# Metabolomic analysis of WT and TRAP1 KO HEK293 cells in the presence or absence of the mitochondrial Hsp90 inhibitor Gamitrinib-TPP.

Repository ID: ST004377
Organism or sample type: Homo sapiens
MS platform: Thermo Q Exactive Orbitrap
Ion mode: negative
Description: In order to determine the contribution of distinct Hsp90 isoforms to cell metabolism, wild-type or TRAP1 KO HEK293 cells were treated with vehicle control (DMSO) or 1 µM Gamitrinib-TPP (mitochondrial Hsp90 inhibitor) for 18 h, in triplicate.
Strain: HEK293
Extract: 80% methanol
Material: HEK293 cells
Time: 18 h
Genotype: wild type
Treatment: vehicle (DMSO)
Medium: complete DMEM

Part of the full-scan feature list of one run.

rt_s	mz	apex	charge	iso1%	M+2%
753	202.036	4.2e4	-	-	-
753	154.995	2.9e4	-	-	-
753	239.140	2.5e4	-	-	-
754	613.145	4.7e5	1	23	-
754	247.039	3.4e5	1	9	-
754	228.957	2.4e5	-	-	-
754	194.906	2.3e5	-	-	-
754	233.078	2.2e5	-	-	-
754	260.089	2.1e5	-	-	-
754	314.014	1.9e5	-	-	-
754	342.956	1.4e5	-	-	-
754	839.111	1.2e5	-	-	-
754	420.934	9.9e4	-	-	-
754	239.035	8.1e4	-	-	-
754	861.092	7.8e4	-	-	-
754	402.923	7.5e4	-	-	-
754	248.973	5.1e4	-	-	-
754	247.968	4.3e4	-	-	-
754	248.965	3.8e4	-	-	-
754	175.061	2.9e4	-	-	-
755	628.062	3.8e5	1	21	-
755	167.997	3.6e5	-	-	-
755	684.061	1.5e5	-	-	-
755	448.004	1.1e5	-	-	-
755	269.941	8.3e4	-	-	-
755	311.169	7.1e4	-	-	-
755	223.020	7.1e4	-	-	-
755	196.009	6.2e4	-	-	-
755	710.058	5.5e4	-	-	-
755	151.521	4.6e4	-	-	-
755	508.013	4.5e4	-	-	-
755	165.031	3.9e4	-	-	-
755	252.019	3.5e4	-	-	-
755	141.011	3.4e4	-	-	-
755	644.036	3.3e4	-	-	-
755	297.153	2.7e4	-	-	-
756	383.113	3.8e5	1	17	-
756	145.062	3.7e5	-	-	-
756	306.989	3.0e5	-	-	-
756	363.984	2.3e5	-	-	-
756	360.016	2.2e5	-	-	-
756	208.935	2.0e5	-	-	-
756	124.007	1.8e5	-	-	-
756	215.033	1.8e5	-	-	-
756	98.967	1.7e5	-	-	-
756	246.073	1.6e5	-	-	-
756	219.062	1.6e5	-	-	-
756	497.102	1.4e5	-	-	-
756	606.118	9.7e4	-	-	-
756	270.968	9.4e4	-	-	-
756	159.030	9.1e4	-	-	-
756	193.035	8.8e4	-	-	-
756	351.969	6.8e4	-	-	-
756	519.041	6.3e4	-	-	-
756	155.035	3.9e4	-	-	-
756	204.051	3.6e4	-	-	-
756	140.047	3.3e4	-	-	-
756	159.041	2.6e4	-	-	-
758	330.902	3.0e5	-	-	-
758	319.037	2.9e5	-	-	-
758	312.891	2.6e5	-	-	-
758	231.028	2.0e5	-	-	-
758	329.988	2.0e5	-	-	-
758	348.912	1.4e5	-	-	-
758	253.924	9.1e4	-	-	-
758	367.972	8.5e4	-	-	-
758	166.015	7.4e4	-	-	-
758	260.976	7.3e4	-	-	-
758	399.010	5.5e4	-	-	-
758	272.884	4.5e4	-	-	-
758	209.013	4.3e4	-	-	-
758	381.043	3.9e4	-	-	-
759	308.006	3.3e5	-	-	-
759	326.935	2.3e5	-	-	-
759	329.951	1.8e5	-	-	-
759	386.956	1.6e5	-	-	-
759	332.891	1.2e5	-	-	-
759	726.043	1.1e5	-	-	-
759	427.965	9.6e4	-	-	-
759	420.038	7.8e4	-	-	-
759	298.932	7.2e4	-	-	-
759	176.951	5.3e4	-	-	-
759	128.072	2.8e4	-	-	-
760	236.903	4.1e5	-	-	-
760	405.983	2.2e5	-	-	-
760	523.999	1.5e5	-	-	-
760	255.913	1.4e5	-	-	-
760	241.060	1.2e5	-	-	-
760	224.024	1.1e5	-	-	-
760	704.061	1.1e5	-	-	-
760	256.910	1.0e5	-	-	-
760	296.869	9.6e4	-	-	-
760	454.839	9.1e4	-	-	-
760	315.880	8.3e4	-	-	-
760	481.090	8.0e4	-	-	-
760	525.941	7.7e4	-	-	-
760	404.054	6.8e4	-	-	-
760	256.918	6.7e4	-	-	-
760	173.009	4.3e4	-	-	-
760	118.030	2.8e4	-	-	-
